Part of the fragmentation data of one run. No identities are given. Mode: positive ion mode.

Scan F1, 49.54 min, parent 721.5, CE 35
# top [above 70% of base peak]
595.6
# mid [10-30%]
596.5

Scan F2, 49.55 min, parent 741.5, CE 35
# top [above 70% of base peak]
599.5
# high [30-70%]
600.5
# low [below 10%]
601.6

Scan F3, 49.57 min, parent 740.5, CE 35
# top [above 70% of base peak]
599.5
# high [30-70%]
600.5
# low [below 10%]
596.5 597.5

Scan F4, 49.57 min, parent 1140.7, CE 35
# top [above 70% of base peak]
1081.7
# high [30-70%]
1082.7 1121.7
# mid [10-30%]
1083.7 1122.7
# low [below 10%]
1123.8 1084.8 1010.6

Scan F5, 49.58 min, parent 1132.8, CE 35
# top [above 70% of base peak]
1101.4
# low [below 10%]
1102.6

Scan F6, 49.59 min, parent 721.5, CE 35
# top [above 70% of base peak]
595.5
# mid [10-30%]
596.7

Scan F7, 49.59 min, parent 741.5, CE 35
# top [above 70% of base peak]
599.5
# high [30-70%]
600.5
# low [below 10%]
601.5

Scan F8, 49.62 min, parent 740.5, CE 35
# top [above 70% of base peak]
599.5
# mid [10-30%]
600.5
# low [below 10%]
596.5

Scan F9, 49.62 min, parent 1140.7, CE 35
# top [above 70% of base peak]
1081.7
# high [30-70%]
1082.7 1121.7
# mid [10-30%]
1083.7 1122.7
# low [below 10%]
1123.7 1010.6 1084.7

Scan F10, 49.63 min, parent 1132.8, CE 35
# top [above 70% of base peak]
1101.4
# low [below 10%]
1043.5 1102.7

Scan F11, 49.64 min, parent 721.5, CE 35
# top [above 70% of base peak]
595.5
# mid [10-30%]
596.5
# low [below 10%]
317.3

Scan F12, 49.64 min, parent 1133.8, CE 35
# top [above 70% of base peak]
1101.5
# high [30-70%]
1102.5

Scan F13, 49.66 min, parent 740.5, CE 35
# top [above 70% of base peak]
599.5
# mid [10-30%]
600.5
# low [below 10%]
596.5 595.5 597.5

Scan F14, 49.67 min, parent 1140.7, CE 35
# top [above 70% of base peak]
1081.7
# high [30-70%]
1082.7 1121.7
# mid [10-30%]
1122.7 1083.7
# low [below 10%]
1123.7 1084.7 1010.5 1111.8 1053.6

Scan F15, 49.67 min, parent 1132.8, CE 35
# top [above 70% of base peak]
1101.4
# low [below 10%]
1043.5

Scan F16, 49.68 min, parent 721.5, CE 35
# top [above 70% of base peak]
595.5
# mid [10-30%]
596.5
# low [below 10%]
317.4

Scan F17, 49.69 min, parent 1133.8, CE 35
# top [above 70% of base peak]
1101.5
# high [30-70%]
1102.6

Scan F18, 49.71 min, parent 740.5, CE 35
# top [above 70% of base peak]
599.5
# high [30-70%]
600.5
# low [below 10%]
596.5

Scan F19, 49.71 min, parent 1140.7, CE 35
# top [above 70% of base peak]
1081.6
# high [30-70%]
1082.7 1121.7
# mid [10-30%]
1122.7 1083.7 1123.7
# low [below 10%]
1084.8

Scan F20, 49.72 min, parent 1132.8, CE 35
# top [above 70% of base peak]
1101.4

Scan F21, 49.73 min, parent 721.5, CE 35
# top [above 70% of base peak]
595.5
# mid [10-30%]
596.5

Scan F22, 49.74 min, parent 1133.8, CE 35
# top [above 70% of base peak]
1101.5
# high [30-70%]
1102.5

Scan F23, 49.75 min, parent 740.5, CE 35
# top [above 70% of base peak]
599.5
# high [30-70%]
600.6
# mid [10-30%]
596.5
# low [below 10%]
595.5

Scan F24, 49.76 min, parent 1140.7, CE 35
# top [above 70% of base peak]
1081.6
# high [30-70%]
1082.7 1121.7
# mid [10-30%]
1122.7 1083.6 1084.6
# low [below 10%]
1123.7 1010.6

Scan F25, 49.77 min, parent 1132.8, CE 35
# top [above 70% of base peak]
1101.5
# low [below 10%]
1043.5

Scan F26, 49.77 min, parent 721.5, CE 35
# top [above 70% of base peak]
595.5
# mid [10-30%]
596.6

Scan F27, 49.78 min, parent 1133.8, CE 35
# top [above 70% of base peak]
1101.5
# high [30-70%]
1102.5

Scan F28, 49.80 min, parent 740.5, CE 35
# top [above 70% of base peak]
599.5
# high [30-70%]
600.6
# mid [10-30%]
596.5
# low [below 10%]
597.5 595.5

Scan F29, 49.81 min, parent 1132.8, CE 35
# top [above 70% of base peak]
1101.4
# low [below 10%]
1043.5

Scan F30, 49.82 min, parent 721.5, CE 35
# top [above 70% of base peak]
595.5
# mid [10-30%]
596.5

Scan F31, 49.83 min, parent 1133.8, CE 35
# top [above 70% of base peak]
1101.5
# high [30-70%]
1102.5

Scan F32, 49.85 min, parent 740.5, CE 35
# top [above 70% of base peak]
599.5
# high [30-70%]
600.5
# mid [10-30%]
596.5
# low [below 10%]
595.5 722.3

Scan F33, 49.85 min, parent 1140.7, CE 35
# top [above 70% of base peak]
1081.6
# high [30-70%]
1082.7 1121.7
# mid [10-30%]
1083.7 1122.7
# low [below 10%]
1123.7 1084.8 1010.6 1111.7

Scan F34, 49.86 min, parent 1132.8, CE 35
# top [above 70% of base peak]
1101.5
# low [below 10%]
1043.4 665.4

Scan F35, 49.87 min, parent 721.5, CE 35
# top [above 70% of base peak]
595.5
# mid [10-30%]
596.5
# low [below 10%]
317.5

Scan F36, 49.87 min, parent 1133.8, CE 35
# top [above 70% of base peak]
1101.5
# high [30-70%]
1102.5

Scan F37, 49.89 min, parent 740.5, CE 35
# top [above 70% of base peak]
599.5
# mid [10-30%]
600.6 596.5
# low [below 10%]
597.6 722.3 595.8

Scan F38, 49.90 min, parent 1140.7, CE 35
# top [above 70% of base peak]
1081.7
# high [30-70%]
1082.7 1121.7
# mid [10-30%]
1083.7 1122.7
# low [below 10%]
1123.7 1084.7 1010.5

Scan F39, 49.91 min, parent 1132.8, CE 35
# top [above 70% of base peak]
1101.4

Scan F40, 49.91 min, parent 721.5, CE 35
# top [above 70% of base peak]
595.5
# mid [10-30%]
596.4

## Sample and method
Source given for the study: Solanum melongena
MS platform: LTQ-FT (Thermo Fisher Scientific)
Run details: organism: Solanum melongena; cultivar: Senryounigou; tissue: fruit
Project: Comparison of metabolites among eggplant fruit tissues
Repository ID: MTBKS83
